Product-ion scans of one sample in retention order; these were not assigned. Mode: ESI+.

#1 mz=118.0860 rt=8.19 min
89.0562: 17
118.0842: 100

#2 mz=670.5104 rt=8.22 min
117.0908: 24
118.0958: 21
125.1312: 19
133.0864: 26
137.0981: 17
141.1616: 17
145.1192: 18
177.1107: 17
186.8880: 15
205.1410: 19
218.9209: 15
275.1917: 18
281.2397: 15
282.1773: 16
283.1667: 26
295.9425: 20
297.2538: 24
302.1994: 16
311.1847: 16
331.2303: 18
361.1202: 17
380.2635: 16
387.3242: 15
413.3378: 18
505.3672: 20
513.0335: 15
514.8813: 18
532.3578: 16
535.1364: 16
538.3511: 15
603.4163: 15
606.4477: 16
625.4768: 17
653.5176: 23
655.4594: 15
670.5051: 100

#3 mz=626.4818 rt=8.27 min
111.0409: 40
113.0526: 42
133.0860: 45
149.0978: 35
165.1260: 53
169.0847: 29
169.1932: 47
173.1334: 37
177.1243: 42
179.1088: 36
195.1330: 37
201.0448: 36
203.1758: 40
253.1387: 32
273.1842: 43
282.3047: 29
291.1983: 29
317.1753: 48
323.7124: 45
342.2474: 38
347.2451: 32
392.3686: 40
399.2343: 30
403.2482: 30
461.8542: 35
465.3683: 30
513.3541: 38
513.3856: 37
536.5270: 33
609.4632: 29
623.3529: 47
623.4494: 71
624.3366: 58
624.3920: 32
624.4273: 41
626.4793: 100

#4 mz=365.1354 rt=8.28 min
99.1163: 27
102.0591: 16
138.1104: 23
149.0201: 16
161.0753: 13
179.0902: 7
185.8895: 27
223.9829: 23
277.2803: 21
291.1881: 19
299.1973: 12
309.2035: 12
317.2780: 2
348.3202: 23
349.2149: 17
362.8719: 6
363.2867: 16
365.1306: 100

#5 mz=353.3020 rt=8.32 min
95.0850: 86
103.0576: 61
131.0994: 65
140.0962: 64
147.0849: 38
149.1341: 56
151.1461: 30
184.8852: 31
187.0051: 65
191.1793: 58
215.0528: 49
216.2351: 52
216.9211: 88
268.8478: 44
290.2626: 71
307.2592: 57
308.1869: 17
308.2776: 48
314.7722: 44
325.2663: 68
328.2057: 57
330.8545: 56
331.3076: 100
333.2127: 69
337.2492: 57
337.3587: 23
349.3187: 25
351.2125: 36
351.2385: 56

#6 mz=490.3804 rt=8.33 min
101.1032: 53
111.0449: 57
113.0968: 46
115.1086: 45
117.0891: 45
125.0901: 48
127.1059: 41
143.1003: 42
149.1000: 41
157.0860: 39
173.1595: 46
174.1522: 41
175.1347: 46
185.1338: 38
189.0247: 42
201.1180: 39
201.8656: 54
203.1629: 54
214.0015: 42
214.1533: 90
217.1040: 44
231.2023: 56
243.1771: 49
247.1926: 46
249.2095: 40
255.2332: 46
270.7152: 38
274.7995: 42
289.2336: 45
291.2172: 100
291.7103: 50
336.8073: 45
343.1927: 39
352.8981: 45
409.3664: 54
449.4012: 41

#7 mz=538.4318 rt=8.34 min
89.0579: 26
97.0960: 23
124.1093: 25
125.1279: 28
133.0848: 19
139.1471: 21
140.1125: 30
141.1617: 25
143.1336: 22
178.1228: 19
181.1255: 33
189.0111: 26
191.1049: 19
196.8805: 42
209.1926: 21
229.2043: 19
266.9506: 20
273.1181: 19
277.2170: 22
283.1714: 36
301.0566: 20
307.2137: 22
327.2014: 32
343.3216: 20
370.9019: 24
457.3657: 25
477.3268: 20
493.4353: 26
503.3359: 20
515.3461: 19
517.7994: 20
522.4011: 30
535.2790: 24
536.3658: 34
536.4495: 20
538.4293: 100

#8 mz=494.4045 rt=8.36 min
80.9463: 55
81.0322: 50
101.0945: 43
116.1210: 40
117.0870: 43
125.0986: 63
132.9862: 50
133.0870: 46
135.0413: 47
137.0959: 53
139.1518: 54
173.1280: 43
173.1557: 100
179.0820: 39
198.0847: 62
202.1143: 47
218.1158: 41
219.1682: 43
231.1951: 45
239.1414: 48
243.1772: 45
248.8865: 38
251.0520: 40
256.2411: 55
267.1438: 53
301.2155: 47
310.7221: 44
351.2868: 40
381.2723: 46
429.3454: 46
449.3828: 49
450.3823: 48
451.3150: 41
479.4054: 41
492.3873: 48
494.4087: 74

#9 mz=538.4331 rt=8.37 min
79.8732: 50
86.0963: 59
96.9354: 45
111.0806: 51
117.0913: 55
129.0701: 56
133.0848: 45
140.0656: 53
177.8365: 42
182.2027: 50
184.8933: 44
191.1435: 45
196.1199: 38
211.1987: 41
223.2068: 58
232.0937: 57
235.8368: 50
248.1720: 44
265.2450: 37
269.2520: 43
272.8489: 40
306.2599: 41
329.2617: 52
379.3456: 46
398.2693: 47
407.0812: 47
424.7238: 41
430.4624: 44
471.2098: 39
494.4247: 60
495.3313: 44
499.2857: 52
521.4375: 65
521.5202: 40
536.6185: 44
538.4334: 100

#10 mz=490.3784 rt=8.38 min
81.0394: 23
111.0408: 30
115.1107: 52
121.1026: 24
137.0913: 28
144.0747: 34
150.1409: 23
157.0869: 51
171.0080: 23
171.0990: 28
172.8588: 27
173.1532: 25
189.1589: 22
190.9128: 29
201.1078: 48
201.1406: 27
204.1431: 29
217.1068: 27
223.1742: 30
226.9438: 25
232.0665: 30
255.2317: 100
255.2748: 33
256.2366: 23
288.1159: 21
303.1923: 23
372.1820: 23
402.8090: 30
423.3527: 25
432.2958: 21
471.8014: 28
473.3502: 29
474.9285: 21
475.4052: 21
482.3831: 26
487.3514: 21

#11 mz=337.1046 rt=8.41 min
82.9456: 45
111.1183: 46
115.0715: 46
123.0397: 39
194.9329: 5
198.1014: 32
199.0763: 28
200.9544: 52
201.0502: 28
213.1968: 25
267.0481: 35
319.3169: 52
320.3052: 24
335.1904: 31
335.2222: 43
337.1054: 100

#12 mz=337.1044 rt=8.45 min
129.9887: 4
133.9830: 35
170.2005: 20
187.0947: 40
214.2198: 49
230.1504: 32
247.1927: 39
293.2744: 37
303.2995: 34
337.1032: 100

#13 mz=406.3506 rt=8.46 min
87.0434: 40
89.0636: 16
98.9204: 28
123.1126: 40
125.1302: 45
129.0362: 28
151.0990: 77
172.1198: 51
179.0901: 100
201.1292: 53
203.0623: 49
235.1718: 46
239.1977: 27
250.1803: 19
255.2684: 31
263.2383: 33
291.2354: 53
300.0711: 21
302.8047: 37
311.7884: 29
323.9983: 55
337.1031: 10
362.7467: 11
363.2997: 33
363.3489: 34
365.1967: 36
371.1510: 24
381.2297: 46
389.3287: 56
390.3231: 36
391.3097: 23
392.0887: 16
397.0285: 17
399.2419: 40

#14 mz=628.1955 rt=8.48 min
123.1191: 37
127.1104: 33
133.0825: 32
156.0661: 30
157.0960: 37
167.0562: 37
180.9410: 32
185.8893: 41
205.1070: 30
208.0392: 29
209.1093: 43
223.0662: 100
225.0455: 42
228.1192: 44
239.0962: 37
257.2285: 38
266.9994: 32
275.2809: 40
277.2119: 31
279.1867: 30
280.2373: 35
281.0532: 32
287.0008: 37
299.0587: 29
300.0573: 35
305.2830: 32
341.2474: 32
355.0707: 47
359.0231: 30
372.1029: 48
429.3124: 47
445.1132: 37
596.5119: 29
610.5623: 32
625.3876: 31
626.4907: 54

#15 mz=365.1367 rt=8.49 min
133.0894: 20
140.0655: 15
143.0813: 23
175.0795: 28
175.1453: 11
179.1192: 20
247.2427: 13
253.8695: 17
259.2379: 24
285.2748: 17
295.0951: 16
322.2686: 21
346.0677: 18
347.3114: 11
347.8636: 9
347.8932: 18
363.2844: 18
365.1344: 100

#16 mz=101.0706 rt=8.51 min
99.5998: 100
101.0689: 57

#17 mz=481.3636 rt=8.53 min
90.9762: 12
118.0960: 19
126.0258: 20
133.0872: 19
136.1201: 16
139.0793: 27
140.0751: 21
143.1052: 26
149.0929: 21
162.9122: 14
182.1975: 29
184.8880: 20
185.8895: 16
189.0277: 12
205.0303: 24
218.9183: 24
219.1360: 17
229.0962: 24
245.0254: 21
269.2555: 16
298.2215: 12
311.2924: 32
312.2977: 19
313.2822: 20
353.2833: 14
381.3324: 18
394.7228: 13
405.3186: 7
409.3307: 17
436.8262: 22
444.3949: 15
448.2798: 13
462.7858: 15
467.3602: 23
479.3567: 24
481.3639: 100

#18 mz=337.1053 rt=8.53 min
120.0614: 9
125.9700: 4
150.0654: 20
183.1728: 14
184.8961: 24
190.8963: 12
198.9756: 4
256.2673: 14
298.3073: 13
312.8636: 14
335.3318: 15
337.1024: 100

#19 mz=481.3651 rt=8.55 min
82.9439: 21
96.0860: 31
109.1241: 20
132.9932: 26
135.1130: 13
148.0316: 34
157.1011: 31
176.1202: 22
190.9018: 28
191.0227: 17
193.1221: 25
194.0182: 31
199.0260: 25
216.7909: 34
234.2308: 29
243.2363: 31
260.8249: 17
281.1867: 29
285.2818: 31
311.2972: 24
312.2942: 19
320.3162: 25
337.2931: 18
343.1636: 28
369.3113: 12
382.3408: 23
403.3239: 14
417.7229: 25
420.3680: 19
435.3765: 35
450.7876: 17
460.3812: 12
474.3395: 13
479.3317: 21
479.3680: 26
481.3590: 100

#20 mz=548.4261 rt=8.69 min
82.9457: 30
108.0862: 23
115.1114: 69
117.0934: 30
135.0992: 28
166.9433: 27
173.1541: 86
174.1367: 36
174.1603: 27
175.1284: 51
177.1586: 27
189.1562: 26
193.1436: 32
203.1701: 30
214.1520: 100
233.1704: 29
269.7222: 26
290.8252: 24
297.1582: 31
298.7470: 25
299.7477: 29
302.8153: 28
312.8953: 26
327.7559: 32
336.7713: 24
337.2749: 26
367.2932: 24
368.3455: 26
413.2552: 24
417.2194: 36
423.3379: 28
501.0823: 29
529.7427: 25
539.9022: 38
540.4035: 25
542.3766: 26

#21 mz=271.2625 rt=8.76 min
89.0600: 69
90.0646: 59
95.0812: 60
101.0555: 43
109.1034: 40
131.1633: 35
135.0022: 53
135.1293: 39
135.9671: 37
181.1954: 48
187.1657: 40
205.1756: 40
229.8673: 41
243.2334: 91
243.2644: 50
244.2376: 58
244.2669: 45
255.2401: 42
261.2387: 86
262.2590: 43
271.2596: 100

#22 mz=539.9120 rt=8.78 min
115.0760: 54
115.1122: 59
117.0895: 100
153.0955: 54
158.9630: 50
159.1435: 56
173.1549: 42
175.1339: 71
177.1111: 51
184.8827: 42
185.1334: 50
193.0863: 40
203.1418: 46
215.1317: 50
231.1935: 90
233.1723: 74
242.9234: 42
249.2100: 67
251.1910: 53
261.2169: 60
262.1978: 44
267.0929: 47
269.7158: 51
270.2188: 54
285.0268: 44
295.2083: 44
309.2910: 41
319.7438: 58
327.2056: 44
367.3010: 45
370.2672: 44
424.3271: 40
429.2965: 42
448.7179: 44
473.3100: 40
523.4061: 44

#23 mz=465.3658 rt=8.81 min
82.9892: 45
85.1032: 34
127.1509: 33
133.0827: 36
137.1379: 48
151.1487: 55
164.1121: 40
165.1279: 44
169.1183: 38
183.2025: 37
184.2048: 35
190.9074: 50
193.1912: 34
195.1441: 32
207.0020: 34
219.2126: 30
226.9440: 33
255.2750: 58
259.9846: 36
262.8033: 46
266.1948: 39
272.9346: 34
326.8568: 39
336.8772: 32
352.8097: 37
375.4416: 38
377.1500: 38
397.1636: 47
406.3120: 33
408.1372: 33
421.3630: 37
430.3062: 34
447.3933: 75
448.4231: 32
463.2993: 34
465.3653: 100

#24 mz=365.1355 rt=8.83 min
90.9762: 20
129.9865: 18
131.9772: 13
158.9704: 24
161.0777: 16
165.9276: 20
184.8893: 17
185.8894: 20
217.0690: 11
226.9678: 28
252.8775: 17
276.8764: 16
296.8635: 17
298.8681: 24
302.2066: 13
316.8672: 18
319.0117: 24
323.0044: 19
347.3078: 32
348.2420: 14
349.2556: 24
363.1974: 23
363.3680: 16
365.1335: 100

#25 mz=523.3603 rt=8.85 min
97.1039: 4
117.9404: 6
130.8537: 6
170.1149: 6
171.0678: 4
177.1135: 5
178.1893: 4
190.9055: 5
194.1593: 5
203.1104: 4
215.1840: 3
218.9182: 3
225.9058: 4
291.8260: 4
308.8433: 6
312.8740: 4
352.4168: 5
369.0591: 6
380.2561: 4
381.3257: 4
381.3966: 5
382.3327: 4
389.3538: 4
396.8543: 4
408.1489: 4
421.8446: 6
435.3432: 4
455.3192: 3
456.9155: 4
490.4722: 5
503.0285: 4
506.2528: 3
506.4541: 3
509.3887: 4
521.3500: 4
523.3609: 100

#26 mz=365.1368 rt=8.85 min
90.9762: 35
145.0236: 35
158.9653: 37
173.1307: 37
179.0820: 66
184.8906: 46
185.1556: 46
228.9547: 21
229.1021: 33
230.8960: 6
252.8812: 52
265.0897: 64
293.2064: 35
296.8600: 32
297.0964: 35
299.8439: 36
300.8810: 34
301.1362: 31
304.8318: 43
307.1477: 32
307.2836: 37
311.1358: 38
325.0584: 28
333.8952: 50
334.9312: 5
338.7622: 24
346.2009: 25
346.8893: 72
347.3056: 50
347.8489: 42
365.1406: 100

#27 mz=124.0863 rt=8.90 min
107.0573: 16
124.0872: 100

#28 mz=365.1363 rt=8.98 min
90.9782: 32
149.1318: 44
158.9604: 29
179.0876: 29
184.8854: 18
186.0415: 9
196.8698: 25
199.1608: 31
225.1060: 35
251.2446: 40
252.8700: 28
252.8922: 24
264.9832: 45
278.8020: 24
283.1773: 24
295.9602: 25
324.0095: 4
341.0864: 26
347.3379: 11
363.2396: 33
365.1336: 100

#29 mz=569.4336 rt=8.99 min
81.0287: 50
87.0472: 52
101.0554: 48
115.1124: 59
132.9864: 56
159.1360: 47
173.1552: 100
175.1315: 47
209.1959: 45
214.1620: 53
226.9451: 53
233.1764: 77
249.2100: 45
270.2188: 56
276.1494: 55
277.2175: 57
280.2602: 76
281.2670: 63
283.2709: 62
290.2222: 53
296.8980: 46
298.2663: 56
298.8811: 53
306.8868: 45
309.2420: 53
327.7605: 46
328.2744: 68
337.8923: 49
355.1917: 44
421.2328: 46
478.4315: 45
483.3664: 45
501.3577: 48
517.4385: 48
525.9931: 57
567.3578: 55

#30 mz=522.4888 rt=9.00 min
101.0694: 40
127.1465: 39
133.0781: 42
155.1018: 58
175.0982: 40
179.1780: 54
184.8870: 42
190.9019: 52
191.9168: 39
238.2607: 40
263.2192: 47
266.2446: 63
280.2660: 70
280.2954: 43
284.2605: 61
285.2652: 41
298.2769: 48
300.2747: 38
306.8694: 53
313.8737: 46
330.8403: 46
344.7639: 39
359.0951: 46
381.3303: 53
383.3290: 40
408.7640: 42
409.7614: 39
471.3658: 39
479.4016: 43
482.2918: 38
504.3363: 48
505.4467: 64
505.4888: 42
506.5710: 37
520.4274: 57
522.4817: 100

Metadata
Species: Homo sapiens
Acquired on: maXis
Material: skin swab, Face
Method: C18 positive ESI, maXis Q-TOF
Time: week 9
Clinical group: healthy
Treatment: personal products resumed
Dataset: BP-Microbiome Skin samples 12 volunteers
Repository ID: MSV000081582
